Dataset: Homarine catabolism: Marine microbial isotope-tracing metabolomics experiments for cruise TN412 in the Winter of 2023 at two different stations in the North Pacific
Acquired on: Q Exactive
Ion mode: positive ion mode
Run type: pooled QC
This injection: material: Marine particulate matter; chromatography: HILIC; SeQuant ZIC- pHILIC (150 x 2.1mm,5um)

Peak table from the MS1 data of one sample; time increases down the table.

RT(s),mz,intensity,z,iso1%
366,153.139,4.1e4,-,-
366,243.207,2.9e4,-,-
366,150.027,2.8e4,-,-
367,82.053,4.4e4,-,-
367,112.421,4.3e4,-,-
367,112.062,3.4e4,-,-
367,217.089,2.8e4,-,-
368,135.121,5.7e4,-,-
368,232.937,3.1e4,-,-
368,85.077,2.9e4,-,-
368,244.191,2.3e4,-,-
369,112.024,4.0e4,-,-
369,176.035,3.9e4,-,-
370,147.959,3.5e4,-,-
370,114.113,3.4e4,-,-
370,104.037,3.0e4,-,-
371,94.066,9.0e4,-,-
371,140.059,3.4e4,-,-
372,228.232,4.4e4,-,-
372,506.040,3.5e4,-,-
372,114.128,3.4e4,-,-
372,105.044,2.9e4,-,-
372,84.057,2.3e4,-,-
372,253.924,2.3e4,-,-
373,81.045,1.3e5,-,-
373,96.081,8.8e4,-,-
373,156.102,3.9e4,-,-
373,91.042,3.3e4,-,-
374,111.805,6.0e4,-,-
374,336.326,5.9e4,-,-
374,112.421,5.6e4,-,-
374,343.296,5.3e4,-,-
374,234.185,5.0e4,-,-
374,65.027,2.9e4,-,-
375,116.107,1.3e5,-,-
375,166.098,5.5e4,-,-
375,226.180,4.4e4,-,-
375,122.097,3.1e4,-,-
376,248.170,8.3e4,-,-
376,334.944,5.9e4,-,-
376,147.076,5.0e4,-,-
376,142.069,3.9e4,-,-
376,319.895,2.7e4,-,-
377,140.060,3.5e4,-,-
378,91.030,1.1e5,-,-
378,84.048,5.4e4,-,-
379,141.059,9.3e4,-,-
380,93.041,6.2e4,-,-
380,102.059,5.3e4,-,-
380,171.138,3.7e4,-,-
380,111.067,3.7e4,-,-
380,273.095,3.6e4,-,-
381,241.155,1.4e5,-,-
381,125.074,4.7e4,-,-
381,132.102,4.5e4,-,-
381,168.057,4.3e4,-,-
381,67.042,3.9e4,-,-
381,96.045,3.8e4,-,-
382,204.129,1.8e5,-,-
382,94.066,1.1e5,-,-
382,96.081,9.8e4,-,-
382,256.166,7.2e4,-,-
382,166.975,4.9e4,-,-
382,384.359,4.2e4,-,-
382,492.324,4.1e4,-,-
382,213.094,3.9e4,-,-
382,73.066,3.0e4,-,-
383,130.159,1.6e5,-,-
383,217.089,3.6e4,-,-
384,143.072,2.0e5,-,-
384,148.080,2.0e5,-,-
384,313.176,1.1e5,-,-
384,100.079,7.0e4,-,-
384,107.071,3.8e4,-,-
384,215.088,3.8e4,-,-
384,105.044,3.5e4,-,-
384,100.086,3.0e4,-,-
385,174.022,2.0e5,-,-
385,139.052,1.1e5,-,-
385,168.088,8.3e4,-,-
385,203.125,4.4e4,-,-
385,428.276,4.1e4,-,-
385,279.159,3.6e4,-,-
385,227.213,3.3e4,-,-
385,124.069,3.1e4,-,-
385,145.945,2.6e4,-,-
386,193.134,6.7e4,-,-
386,146.535,4.1e4,-,-
386,145.618,3.9e4,-,-
386,125.090,2.9e4,-,-
387,131.118,3.1e4,-,-
388,126.066,6.7e4,-,-
388,239.149,3.6e4,-,-
388,147.081,2.5e4,-,-
389,105.045,6.0e4,-,-
389,103.087,5.9e4,-,-
389,226.180,4.0e4,-,-
389,207.018,3.0e4,-,-
390,112.087,7.8e4,-,-
390,70.066,1.0e5,-,-
390,112.062,6.0e4,-,-
390,116.071,2.8e4,-,-
390,226.053,2.7e4,-,-
391,318.028,3.1e4,-,-
391,66.035,2.9e4,-,-
392,135.102,4.3e4,-,-
392,122.097,3.3e4,-,-
392,91.042,3.0e4,-,-
392,257.267,2.4e4,-,-
393,383.218,6.7e4,-,-
393,365.207,4.4e4,-,-
393,398.374,3.3e4,-,-
393,112.175,2.9e4,-,-
394,130.159,2.0e5,-,-
394,125.071,1.1e5,-,-
394,158.118,6.0e4,-,-
394,165.114,5.6e4,-,-
394,97.040,4.2e4,-,-
394,93.045,3.6e4,-,-
394,384.358,3.4e4,-,-
394,73.066,3.1e4,-,-
394,230.140,2.8e4,-,-
394,400.916,2.5e4,-,-
395,189.073,8.5e4,-,-
395,84.064,8.2e4,-,-
395,230.248,7.3e4,-,-
395,405.200,5.1e4,-,-
395,195.088,3.8e4,-,-
395,213.123,2.7e4,-,-
396,80.050,1.1e5,-,-
396,102.067,2.6e4,-,-
397,311.020,6.0e4,-,-
397,82.066,3.4e4,-,-
398,77.039,2.6e4,-,-
398,127.087,2.4e4,-,-
398,89.060,2.4e4,-,-
399,142.086,7.8e4,-,-
399,316.189,5.3e4,-,-
399,244.191,2.8e4,-,-
399,375.971,2.4e4,-,-
401,100.076,1.5e5,-,-
401,137.046,8.1e4,-,-
401,171.138,2.9e4,-,-
401,266.007,2.6e4,-,-
401,141.102,2.4e4,-,-
401,236.113,2.4e4,-,-
402,315.301,4.6e4,-,-
402,200.049,3.2e4,-,-
402,190.050,2.8e4,-,-
402,105.045,3.4e4,-,-
402,244.264,2.9e4,-,-
402,218.139,2.7e4,-,-
402,125.091,2.5e4,-,-
402,275.075,2.5e4,-,-
402,279.019,2.5e4,-,-
402,207.018,2.3e4,-,-
403,104.037,2.2e4,-,-
404,243.207,2.9e4,-,-
404,107.086,2.6e4,-,-
404,197.128,2.3e4,-,-
405,380.192,6.2e4,-,-
405,105.045,6.0e4,-,-
405,285.201,2.3e4,-,-
406,112.087,1.1e5,-,-
406,66.035,2.9e4,-,-
407,113.110,1.8e5,-,-
407,223.096,3.2e4,-,-
408,220.133,8.1e4,-,-
408,357.099,4.5e4,-,-
408,385.147,3.5e4,-,-
408,172.153,2.6e4,-,-
408,316.285,2.4e4,-,-
409,240.142,1.2e5,-,-
409,167.090,5.6e4,-,-
409,121.084,5.0e4,-,-
409,198.185,4.6e4,-,-
409,112.025,3.0e4,-,-
409,108.081,2.8e4,-,-
409,167.107,2.7e4,-,-
409,263.110,2.6e4,-,-
409,182.118,2.2e4,-,-
410,128.082,2.8e4,-,-
410,121.078,2.7e4,-,-
410,225.123,2.3e4,-,-
411,225.207,1.5e5,-,-
411,158.154,3.9e4,-,-
411,228.123,3.7e4,-,-
411,428.276,3.3e4,-,-
411,230.140,2.7e4,-,-
411,318.028,2.5e4,-,-
412,200.034,5.3e4,-,-
412,112.051,5.3e4,-,-
412,199.169,3.0e4,-,-
412,222.113,2.8e4,-,-
412,123.056,2.7e4,-,-
412,205.155,2.7e4,-,-
412,268.104,2.5e4,-,-
413,261.121,9.9e4,-,-
413,167.084,3.5e4,-,-
413,330.264,2.6e4,-,-
